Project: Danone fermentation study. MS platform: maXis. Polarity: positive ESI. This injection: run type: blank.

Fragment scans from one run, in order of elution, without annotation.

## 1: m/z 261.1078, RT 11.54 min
[110.059,69]
[175.924,47]
[195.970,67]
[196.145,78]
[219.932,86]
[236.939,83]
[239.923,100]
[251.064,61]

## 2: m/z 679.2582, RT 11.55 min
[105.035,16]
[149.060,10]
[298.826,6]
[337.046,9]
[337.107,48]
[338.106,18]
[339.109,7]
[365.063,8]
[365.138,100]
[365.930,12]
[366.139,32]
[367.139,20]
[394.771,7]
[423.777,6]
[493.276,6]
[523.347,7]
[551.724,9]
[592.605,8]
[605.157,8]
[618.860,9]
[642.715,11]
[655.394,8]

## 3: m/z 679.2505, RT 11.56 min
[117.002,7]
[139.037,7]
[149.061,7]
[164.963,7]
[331.211,7]
[334.098,8]
[337.105,75]
[338.107,25]
[340.184,7]
[362.982,9]
[365.132,100]
[366.144,15]
[367.142,11]
[524.426,12]
[578.663,10]
[578.775,8]
[597.798,8]
[613.442,7]
[619.692,9]
[637.731,7]
[656.710,7]
[661.869,9]

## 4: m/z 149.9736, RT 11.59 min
[77.040,5]
[89.060,6]
[95.049,5]
[105.034,100]
[106.037,17]
[108.915,4]
[122.023,4]
[130.045,6]
[144.983,6]

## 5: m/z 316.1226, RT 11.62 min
[105.033,11]
[149.060,100]
[150.062,11]

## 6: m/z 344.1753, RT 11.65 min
[105.034,33]
[163.076,100]
[164.076,12]

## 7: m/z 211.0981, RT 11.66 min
[105.033,34]
[149.060,100]
[150.059,11]
[170.918,4]
[193.934,4]

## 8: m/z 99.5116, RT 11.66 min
[79.999,22]
[80.975,19]
[87.004,100]
[97.000,17]

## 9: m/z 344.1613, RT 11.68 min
[105.033,11]
[149.058,4]
[163.076,100]
[164.080,14]

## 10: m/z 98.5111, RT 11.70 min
[77.900,15]
[80.972,8]
[87.005,53]
[96.010,100]

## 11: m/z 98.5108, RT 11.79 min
[87.004,75]
[95.035,82]
[96.009,100]
[96.106,73]

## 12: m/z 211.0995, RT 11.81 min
[84.962,4]
[89.062,5]
[105.034,40]
[136.928,4]
[149.060,100]
[150.062,11]
[162.899,5]
[179.001,5]
[180.962,4]
[186.965,4]
[193.929,6]
[195.122,5]
[199.049,4]
[204.966,4]

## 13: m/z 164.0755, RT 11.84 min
[79.052,8]
[84.954,13]
[105.010,9]
[105.035,100]
[106.037,24]
[116.965,9]
[131.004,14]
[139.976,7]
[150.127,9]
[164.079,20]

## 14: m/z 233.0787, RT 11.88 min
[105.036,6]
[148.988,3]
[154.936,3]
[160.997,3]
[162.899,3]
[163.079,4]
[179.005,8]
[196.975,3]
[197.013,8]
[209.069,3]
[210.937,12]
[211.924,4]
[215.023,4]
[218.068,6]
[219.935,5]
[229.072,2]
[233.081,100]

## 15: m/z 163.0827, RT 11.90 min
[77.035,12]
[91.056,21]
[95.049,28]
[105.013,16]
[105.034,100]
[117.979,16]
[135.080,18]
[139.978,11]

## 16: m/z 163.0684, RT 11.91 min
[105.033,100]
[117.980,17]
[122.062,8]
[133.011,12]

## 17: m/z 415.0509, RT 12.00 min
[132.973,8]
[149.061,100]
[165.976,11]
[178.998,11]
[204.966,10]
[238.996,10]
[276.867,12]
[277.827,8]
[278.843,9]
[283.031,25]
[295.871,9]
[296.974,9]
[305.827,8]
[356.770,8]
[358.316,9]
[361.368,10]
[381.841,16]
[383.999,7]
[393.882,8]
[396.866,8]
[413.061,18]
[415.051,35]

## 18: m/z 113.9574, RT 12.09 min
[90.947,100]
[95.050,10]
[100.942,15]
[108.957,21]

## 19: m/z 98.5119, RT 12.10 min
[87.003,44]
[90.007,9]
[96.009,100]

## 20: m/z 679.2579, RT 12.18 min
[105.046,3]
[163.075,8]
[337.107,32]
[338.116,4]
[365.136,100]
[366.139,22]
[367.147,4]

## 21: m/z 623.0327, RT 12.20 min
[106.037,27]
[118.980,31]
[127.143,24]
[171.074,26]
[232.912,24]
[267.052,24]
[269.937,24]
[283.112,20]
[290.936,30]
[308.938,40]
[314.869,20]
[327.959,22]
[337.105,59]
[353.970,30]
[416.074,25]
[452.983,27]
[496.986,39]
[500.771,32]
[534.325,30]
[549.713,21]
[579.742,31]
[623.040,100]

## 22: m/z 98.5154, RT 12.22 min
[86.004,23]
[90.944,24]
[96.008,100]
[96.993,18]

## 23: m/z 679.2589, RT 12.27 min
[105.032,6]
[163.076,4]
[337.064,6]
[337.107,41]
[338.109,8]
[365.138,100]
[366.143,20]
[629.504,4]

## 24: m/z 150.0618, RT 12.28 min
[77.038,5]
[95.047,4]
[105.033,100]
[105.073,6]
[106.036,9]
[106.871,3]
[128.024,6]
[132.003,8]
[150.064,55]

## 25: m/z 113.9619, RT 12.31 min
[90.948,44]
[91.945,2]
[92.001,2]
[92.951,2]
[99.008,2]
[100.942,13]
[108.011,3]
[108.958,17]
[113.964,100]

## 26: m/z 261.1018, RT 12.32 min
[172.943,60]
[205.075,63]
[218.998,60]
[219.932,60]
[226.149,63]
[231.930,94]
[236.910,97]
[238.927,66]
[241.085,100]

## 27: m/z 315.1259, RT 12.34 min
[105.033,11]
[149.060,100]
[150.062,12]

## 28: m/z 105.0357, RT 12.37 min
[82.515,7]
[95.052,19]
[96.052,7]
[105.034,100]

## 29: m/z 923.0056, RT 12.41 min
[185.948,7]
[229.922,12]
[236.961,5]
[245.939,10]
[247.931,19]
[248.919,6]
[250.918,6]
[259.946,4]
[319.936,8]
[321.931,17]
[339.939,5]
[453.951,8]
[454.936,8]
[545.962,4]
[565.965,23]
[675.986,8]
[677.974,32]
[678.984,5]
[789.991,55]
[790.995,10]
[808.004,4]
[923.014,100]

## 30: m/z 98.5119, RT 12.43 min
[87.005,100]
[96.009,39]
